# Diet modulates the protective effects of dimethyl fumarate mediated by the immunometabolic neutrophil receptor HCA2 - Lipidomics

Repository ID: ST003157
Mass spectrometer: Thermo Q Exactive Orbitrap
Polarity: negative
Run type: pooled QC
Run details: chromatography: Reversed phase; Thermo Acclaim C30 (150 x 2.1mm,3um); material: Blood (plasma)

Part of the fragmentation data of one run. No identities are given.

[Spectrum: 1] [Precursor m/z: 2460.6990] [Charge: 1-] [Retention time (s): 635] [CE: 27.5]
#peak_mz | Intensity (%)
319.4450 | 58
327.6928 | 56
399.5196 | 60
640.2961 | 77
679.6487 | 72
744.5811 | 89
1342.6940 | 82
1433.6456 | 86
1633.3451 | 88
2095.3274 | 100
END

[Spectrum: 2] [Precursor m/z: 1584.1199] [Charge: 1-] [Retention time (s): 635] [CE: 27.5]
#peak_mz | Intensity (%)
193.0383 | 15
271.8960 | 16
273.7054 | 15
283.2657 | 31
303.2340 | 100
307.2934 | 16
492.8137 | 18
493.1960 | 18
824.5536 | 31
909.4943 | 23
END

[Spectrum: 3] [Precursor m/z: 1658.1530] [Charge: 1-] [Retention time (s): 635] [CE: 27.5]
#peak_mz | Intensity (%)
149.3277 | 51
156.3772 | 50
236.2742 | 60
245.1083 | 69
281.2485 | 95
326.0493 | 64
384.8437 | 63
461.8998 | 70
1348.1907 | 100
1418.9927 | 94
END

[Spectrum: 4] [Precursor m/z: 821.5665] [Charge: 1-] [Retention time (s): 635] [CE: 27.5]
#peak_mz | Intensity (%)
61.9884 | 100
91.9745 | 25
127.0900 | 8
129.9245 | 8
240.7356 | 8
273.1614 | 11
281.2482 | 17
282.2524 | 18
287.0111 | 8
609.1660 | 8
END

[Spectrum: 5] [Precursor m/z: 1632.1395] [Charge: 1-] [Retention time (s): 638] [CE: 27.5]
#peak_mz | Intensity (%)
112.9872 | 100
150.1510 | 4
226.2583 | 5
255.2334 | 14
281.2488 | 39
282.2529 | 11
369.1711 | 5
744.5560 | 13
745.5590 | 7
1127.1305 | 8
END

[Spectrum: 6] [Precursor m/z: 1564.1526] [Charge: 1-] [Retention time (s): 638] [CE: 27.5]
#peak_mz | Intensity (%)
255.2335 | 33
281.2490 | 100
480.3105 | 8
744.5565 | 40
END

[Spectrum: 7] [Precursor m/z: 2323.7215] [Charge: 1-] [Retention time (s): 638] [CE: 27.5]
#peak_mz | Intensity (%)
255.2333 | 32
281.2488 | 100
282.2517 | 7
480.3106 | 7
744.5566 | 46
745.5616 | 8
END

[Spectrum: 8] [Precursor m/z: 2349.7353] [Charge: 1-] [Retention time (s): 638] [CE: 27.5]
#peak_mz | Intensity (%)
255.2331 | 20
281.2487 | 100
282.2529 | 6
480.3088 | 3
744.5530 | 23
745.5595 | 6
770.5720 | 13
1818.9193 | 3
END

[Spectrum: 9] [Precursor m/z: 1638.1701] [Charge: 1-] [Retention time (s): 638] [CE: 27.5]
#peak_mz | Intensity (%)
255.2337 | 41
281.2491 | 100
282.2519 | 38
327.2339 | 34
379.5527 | 23
574.1207 | 25
596.1904 | 24
678.5164 | 29
963.6475 | 26
1125.0249 | 28
END

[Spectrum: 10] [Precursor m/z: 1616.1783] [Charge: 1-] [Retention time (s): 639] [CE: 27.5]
#peak_mz | Intensity (%)
123.2330 | 6
136.8037 | 7
150.9729 | 7
189.3212 | 10
281.2477 | 100
331.0890 | 10
335.1895 | 12
456.7480 | 10
550.4912 | 11
1450.4888 | 13
END

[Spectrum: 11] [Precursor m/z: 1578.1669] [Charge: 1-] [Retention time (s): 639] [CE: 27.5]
#peak_mz | Intensity (%)
139.4762 | 11
142.5910 | 11
204.0965 | 14
233.5457 | 15
255.2320 | 38
281.2487 | 100
362.6462 | 16
372.2718 | 15
431.1880 | 18
744.5679 | 34
END

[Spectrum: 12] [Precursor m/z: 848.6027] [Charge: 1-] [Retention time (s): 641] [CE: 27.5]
#peak_mz | Intensity (%)
89.0251 | 100
91.9734 | 32
221.2489 | 11
281.2498 | 12
355.8930 | 14
386.0802 | 12
452.0087 | 12
518.8723 | 10
524.3590 | 12
790.1714 | 11
END

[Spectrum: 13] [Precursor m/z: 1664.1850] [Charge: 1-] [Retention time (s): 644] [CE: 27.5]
#peak_mz | Intensity (%)
259.2432 | 7
283.2639 | 36
303.2329 | 100
508.3417 | 9
794.5702 | 31
END

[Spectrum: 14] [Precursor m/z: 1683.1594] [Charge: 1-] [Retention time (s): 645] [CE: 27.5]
#peak_mz | Intensity (%)
194.5908 | 37
261.5176 | 47
286.3304 | 40
303.2329 | 100
367.6219 | 45
431.8644 | 49
601.0000 | 67
684.6984 | 51
744.5540 | 52
END

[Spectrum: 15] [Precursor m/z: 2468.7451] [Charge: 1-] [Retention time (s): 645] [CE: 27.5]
#peak_mz | Intensity (%)
211.9124 | 50
212.8581 | 47
254.3800 | 63
317.6183 | 61
400.8203 | 60
753.0438 | 75
1300.3853 | 100
1609.0752 | 93
END

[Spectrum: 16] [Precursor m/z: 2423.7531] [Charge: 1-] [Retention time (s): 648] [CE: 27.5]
#peak_mz | Intensity (%)
255.2332 | 18
259.2429 | 8
281.2490 | 55
283.2647 | 40
303.2334 | 100
304.2369 | 6
508.3427 | 16
744.5554 | 20
794.5718 | 47
795.5740 | 8
END

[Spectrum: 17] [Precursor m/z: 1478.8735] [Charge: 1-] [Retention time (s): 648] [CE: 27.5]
#peak_mz | Intensity (%)
158.0472 | 20
176.8043 | 9
288.8225 | 9
306.0839 | 100
488.2470 | 9
790.9648 | 10
801.1301 | 9
1042.5271 | 9
1171.7731 | 18
1478.8785 | 72
END

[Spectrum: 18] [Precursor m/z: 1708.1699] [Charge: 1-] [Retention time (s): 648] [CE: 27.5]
#peak_mz | Intensity (%)
163.2469 | 41
212.9033 | 47
293.1936 | 59
452.0013 | 66
618.8198 | 71
1614.9330 | 100
END

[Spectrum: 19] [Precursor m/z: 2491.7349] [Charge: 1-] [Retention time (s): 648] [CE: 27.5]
#peak_mz | Intensity (%)
273.0075 | 55
289.6737 | 53
303.2323 | 100
323.9759 | 54
346.7968 | 51
1106.4877 | 71
1724.0117 | 85
1732.4998 | 76
1903.1414 | 85
2138.8655 | 76
END

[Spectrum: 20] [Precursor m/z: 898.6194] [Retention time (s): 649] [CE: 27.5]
#peak_mz | Intensity (%)
66.0216 | 6
89.0251 | 100
91.9774 | 28
112.9871 | 76
283.2646 | 14
303.2332 | 15
345.9169 | 8
719.8262 | 9
END

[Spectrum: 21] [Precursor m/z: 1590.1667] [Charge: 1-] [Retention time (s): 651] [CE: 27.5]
#peak_mz | Intensity (%)
155.9147 | 12
159.0721 | 13
255.2325 | 20
259.9628 | 16
270.4568 | 13
279.2328 | 14
281.2483 | 100
307.2648 | 18
465.3307 | 17
898.1871 | 20
END

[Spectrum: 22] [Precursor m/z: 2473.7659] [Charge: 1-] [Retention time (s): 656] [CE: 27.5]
#peak_mz | Intensity (%)
259.2425 | 5
283.2646 | 43
303.2332 | 100
304.2364 | 8
490.3449 | 3
508.3415 | 10
794.5720 | 51
795.5759 | 8
1503.6584 | 3
END

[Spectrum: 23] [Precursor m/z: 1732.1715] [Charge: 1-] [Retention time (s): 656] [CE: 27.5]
#peak_mz | Intensity (%)
137.3975 | 15
172.1100 | 13
210.2409 | 14
237.4468 | 17
283.2637 | 34
303.2332 | 100
334.7913 | 23
336.9465 | 20
794.5676 | 35
END

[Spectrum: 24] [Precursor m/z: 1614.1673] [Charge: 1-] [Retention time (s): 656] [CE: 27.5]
#peak_mz | Intensity (%)
168.0437 | 9
253.2186 | 12
255.2337 | 31
259.2443 | 9
281.2489 | 100
283.2659 | 44
303.2333 | 99
508.3420 | 11
744.5505 | 48
794.5701 | 38
END

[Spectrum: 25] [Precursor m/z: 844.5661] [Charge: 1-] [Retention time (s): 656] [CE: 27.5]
#peak_mz | Intensity (%)
91.9750 | 13
173.9920 | 4
224.0702 | 5
255.2333 | 4
281.2489 | 15
283.2647 | 33
303.2333 | 100
307.2645 | 5
508.3424 | 7
606.3302 | 4
END

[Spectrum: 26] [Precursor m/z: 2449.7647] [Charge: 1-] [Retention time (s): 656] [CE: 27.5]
#peak_mz | Intensity (%)
281.2492 | 44
283.2645 | 52
303.2320 | 100
307.2682 | 20
379.8799 | 16
422.6107 | 19
522.3650 | 16
631.0618 | 17
770.5693 | 28
794.5768 | 74
END

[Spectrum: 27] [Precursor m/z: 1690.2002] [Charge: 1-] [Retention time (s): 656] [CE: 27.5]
#peak_mz | Intensity (%)
283.2639 | 78
303.2338 | 100
329.2491 | 36
384.5742 | 27
699.4227 | 30
794.5807 | 41
820.5846 | 71
1138.9587 | 33
1294.9897 | 31
1416.5515 | 43
END

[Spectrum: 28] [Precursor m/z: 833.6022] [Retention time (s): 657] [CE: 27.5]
#peak_mz | Intensity (%)
91.9758 | 96
249.1838 | 25
281.2498 | 59
282.2525 | 68
283.2449 | 63
284.2473 | 65
308.2667 | 31
309.2707 | 27
327.2340 | 90
328.2357 | 100
END

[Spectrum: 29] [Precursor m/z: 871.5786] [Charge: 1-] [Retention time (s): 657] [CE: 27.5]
#peak_mz | Intensity (%)
61.9884 | 100
91.9771 | 38
104.0482 | 9
264.3302 | 11
303.2335 | 27
346.2829 | 11
348.8636 | 10
487.3874 | 13
604.9425 | 10
834.3174 | 13
END

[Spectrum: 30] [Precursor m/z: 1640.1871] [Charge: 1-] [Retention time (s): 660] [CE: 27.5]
#peak_mz | Intensity (%)
255.2339 | 14
279.2341 | 42
281.2490 | 52
283.2645 | 70
303.2331 | 100
304.2369 | 20
307.2649 | 20
770.5781 | 22
771.5756 | 17
794.5785 | 14
END

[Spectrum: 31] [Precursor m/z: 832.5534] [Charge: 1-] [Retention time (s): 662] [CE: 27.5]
#peak_mz | Intensity (%)
91.9774 | 6
168.0443 | 6
279.2333 | 100
280.2367 | 99
281.2397 | 35
283.2652 | 32
284.2680 | 31
285.2715 | 11
509.3457 | 4
772.5782 | 9
END

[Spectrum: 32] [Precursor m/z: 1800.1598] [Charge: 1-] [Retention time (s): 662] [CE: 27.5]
#peak_mz | Intensity (%)
147.4361 | 59
183.5061 | 48
209.7878 | 57
248.7673 | 62
251.6662 | 79
314.6433 | 62
1248.6180 | 100
END

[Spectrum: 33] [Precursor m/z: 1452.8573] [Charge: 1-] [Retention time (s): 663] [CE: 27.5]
#peak_mz | Intensity (%)
145.0416 | 24
158.0481 | 29
306.0839 | 100
336.7618 | 29
349.3782 | 27
758.4785 | 37
758.6152 | 34
768.5554 | 35
1452.8511 | 76
END

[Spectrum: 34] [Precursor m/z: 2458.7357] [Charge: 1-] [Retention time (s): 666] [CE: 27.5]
#peak_mz | Intensity (%)
223.0019 | 7
241.0131 | 19
283.2646 | 22
305.2487 | 25
385.3526 | 6
419.2557 | 12
493.6441 | 6
581.3109 | 13
887.5679 | 100
888.5706 | 15
END

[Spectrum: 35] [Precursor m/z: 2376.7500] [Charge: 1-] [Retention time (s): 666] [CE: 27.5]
#peak_mz | Intensity (%)
279.2322 | 100
281.2505 | 30
283.2646 | 34
304.1568 | 15
443.5066 | 22
601.6793 | 20
770.5722 | 50
896.3020 | 21
1318.8701 | 27
2257.4043 | 27
END

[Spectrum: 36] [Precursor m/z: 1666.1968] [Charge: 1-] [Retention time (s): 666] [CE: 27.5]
#peak_mz | Intensity (%)
177.8223 | 32
191.4218 | 36
279.2338 | 100
283.2650 | 50
283.8799 | 39
303.2342 | 66
771.9007 | 52
1081.8119 | 51
1334.8225 | 56
1624.2361 | 60
END

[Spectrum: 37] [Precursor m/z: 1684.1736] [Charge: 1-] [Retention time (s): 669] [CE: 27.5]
#peak_mz | Intensity (%)
279.2333 | 100
280.2376 | 22
283.2630 | 27
770.5716 | 25
771.5796 | 16
1092.0942 | 17
1333.8915 | 15
1418.6786 | 18
1658.7944 | 16
1672.5499 | 16
END

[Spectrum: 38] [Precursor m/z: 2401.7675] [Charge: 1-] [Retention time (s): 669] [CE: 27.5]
#peak_mz | Intensity (%)
279.2332 | 100
280.2365 | 8
283.2644 | 36
508.3419 | 7
770.5721 | 52
771.5759 | 10
END

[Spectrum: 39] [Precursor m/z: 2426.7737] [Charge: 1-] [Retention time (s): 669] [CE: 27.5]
#peak_mz | Intensity (%)
279.2331 | 100
280.2367 | 14
283.2647 | 52
284.2680 | 9
303.2331 | 39
508.3418 | 9
770.5728 | 38
771.5729 | 17
794.5671 | 11
2372.5542 | 8
END

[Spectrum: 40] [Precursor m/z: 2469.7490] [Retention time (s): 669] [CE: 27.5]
#peak_mz | Intensity (%)
279.2340 | 100
385.1656 | 20
391.5557 | 24
411.2852 | 25
770.5700 | 45
936.2402 | 28
1802.8281 | 33
END

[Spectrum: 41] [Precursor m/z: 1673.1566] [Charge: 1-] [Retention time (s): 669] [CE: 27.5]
#peak_mz | Intensity (%)
241.0122 | 38
283.2632 | 43
305.2482 | 48
306.2528 | 12
419.2575 | 19
581.3068 | 21
727.9582 | 12
887.5668 | 100
888.5710 | 83
964.1714 | 11
END

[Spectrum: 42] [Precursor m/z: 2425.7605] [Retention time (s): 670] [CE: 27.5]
#peak_mz | Intensity (%)
272.5201 | 15
279.2332 | 100
283.2641 | 45
296.6567 | 14
303.2335 | 37
701.2221 | 19
770.5714 | 56
793.6267 | 22
1477.7981 | 20
END

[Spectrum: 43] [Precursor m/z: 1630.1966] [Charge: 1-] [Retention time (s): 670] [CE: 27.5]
#peak_mz | Intensity (%)
210.2634 | 6
251.3208 | 6
279.2331 | 100
283.2638 | 46
394.1611 | 7
508.3430 | 9
547.0572 | 7
770.5695 | 34
779.7866 | 7
928.8799 | 9
END

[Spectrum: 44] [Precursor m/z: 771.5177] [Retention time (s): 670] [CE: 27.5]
#peak_mz | Intensity (%)
168.0441 | 5
224.0702 | 3
279.2333 | 100
280.2367 | 68
283.2645 | 34
284.2680 | 24
509.3461 | 3
END

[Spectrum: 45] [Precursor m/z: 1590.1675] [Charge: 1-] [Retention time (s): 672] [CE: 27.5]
#peak_mz | Intensity (%)
255.2331 | 51
279.2330 | 100
281.2487 | 76
283.2643 | 48
744.5616 | 35
745.5591 | 29
770.5704 | 30
1120.2244 | 24
1506.2373 | 24
1514.0198 | 36
END

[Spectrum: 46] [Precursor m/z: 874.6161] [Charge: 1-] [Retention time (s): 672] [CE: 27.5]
#peak_mz | Intensity (%)
64.0049 | 5
89.0252 | 100
91.9743 | 29
156.0595 | 6
279.2355 | 22
346.2331 | 6
501.2634 | 7
END

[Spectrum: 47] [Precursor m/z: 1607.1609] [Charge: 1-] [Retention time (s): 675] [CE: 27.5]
#peak_mz | Intensity (%)
279.2336 | 100
283.2649 | 21
305.8714 | 14
327.6565 | 15
346.3734 | 14
476.8270 | 15
566.8419 | 23
770.5715 | 31
1320.5995 | 21
1444.5441 | 19
END

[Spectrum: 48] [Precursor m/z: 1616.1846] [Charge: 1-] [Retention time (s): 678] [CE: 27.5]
#peak_mz | Intensity (%)
279.2332 | 100
283.2645 | 35
508.3419 | 6
770.5718 | 40
END

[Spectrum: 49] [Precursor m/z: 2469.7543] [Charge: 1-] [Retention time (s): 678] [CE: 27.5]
#peak_mz | Intensity (%)
279.2329 | 100
283.2640 | 42
662.3906 | 17
770.5728 | 58
845.2014 | 17
2062.2302 | 24
END

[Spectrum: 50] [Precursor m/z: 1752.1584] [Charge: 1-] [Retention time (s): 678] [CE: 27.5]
#peak_mz | Intensity (%)
137.1072 | 41
206.1359 | 47
359.7291 | 67
488.8023 | 71
822.1628 | 75
847.0221 | 69
1235.6486 | 100
1625.2325 | 91
END

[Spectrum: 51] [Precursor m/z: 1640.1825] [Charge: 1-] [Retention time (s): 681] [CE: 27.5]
#peak_mz | Intensity (%)
279.2331 | 100
282.7930 | 16
283.2641 | 81
303.2341 | 98
487.4300 | 24
508.3394 | 33
600.4655 | 21
770.5699 | 33
793.6219 | 37
1510.2095 | 30
END

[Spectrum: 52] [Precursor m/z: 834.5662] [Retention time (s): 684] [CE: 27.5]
#peak_mz | Intensity (%)
91.9779 | 8
259.2422 | 6
279.2341 | 6
280.2361 | 14
281.2392 | 9
283.2422 | 8
283.2668 | 40
303.2330 | 100
327.2325 | 25
480.3104 | 7
END

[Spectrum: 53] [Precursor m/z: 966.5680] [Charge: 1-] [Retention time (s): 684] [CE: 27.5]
#peak_mz | Intensity (%)
91.9718 | 7
91.9783 | 10
112.9870 | 100
END

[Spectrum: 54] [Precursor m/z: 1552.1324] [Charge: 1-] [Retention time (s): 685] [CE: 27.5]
#peak_mz | Intensity (%)
259.2433 | 7
283.2652 | 28
303.2332 | 100
385.8791 | 5
480.3094 | 10
504.1985 | 6
567.0127 | 5
766.5452 | 16
964.2472 | 6
1399.5457 | 6
END

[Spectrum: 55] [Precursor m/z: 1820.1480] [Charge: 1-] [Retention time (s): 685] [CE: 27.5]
#peak_mz | Intensity (%)
213.0875 | 55
289.6216 | 55
292.5936 | 54
304.3080 | 58
415.1785 | 74
445.5388 | 74
502.7046 | 68
1267.1511 | 88
1601.5123 | 100
1680.8549 | 96
END

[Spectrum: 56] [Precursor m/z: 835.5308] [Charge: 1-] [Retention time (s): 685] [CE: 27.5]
#peak_mz | Intensity (%)
77.0664 | 13
91.9768 | 100
125.0780 | 12
283.2653 | 48
284.2685 | 32
303.2332 | 96
304.2371 | 98
327.2344 | 31
328.2374 | 26
535.1063 | 12
END

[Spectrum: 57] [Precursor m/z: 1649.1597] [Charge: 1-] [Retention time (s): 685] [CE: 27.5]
#peak_mz | Intensity (%)
194.9622 | 12
241.0137 | 19
283.2649 | 25
388.8120 | 15
443.0378 | 14
738.7454 | 20
863.5643 | 100
1081.6027 | 19
1488.0676 | 18
1489.3042 | 20
END

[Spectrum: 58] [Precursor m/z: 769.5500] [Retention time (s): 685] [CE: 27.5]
#peak_mz | Intensity (%)
91.9739 | 100
219.7543 | 24
234.2659 | 23
272.9540 | 28
284.2680 | 45
303.2343 | 48
304.2364 | 92
305.2419 | 51
430.1219 | 26
568.5656 | 26
END

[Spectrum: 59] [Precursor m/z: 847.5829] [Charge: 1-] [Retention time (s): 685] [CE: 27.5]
#peak_mz | Intensity (%)
61.9883 | 100
91.9763 | 49
124.1551 | 10
129.0795 | 10
165.8772 | 10
END

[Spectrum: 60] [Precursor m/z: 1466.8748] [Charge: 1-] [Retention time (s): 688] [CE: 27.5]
#peak_mz | Intensity (%)
117.9257 | 22
234.9331 | 20
306.0826 | 98
310.1151 | 25
342.0069 | 24
402.1609 | 22
466.5591 | 20
658.7155 | 28
1450.7076 | 23
1466.8844 | 100
END
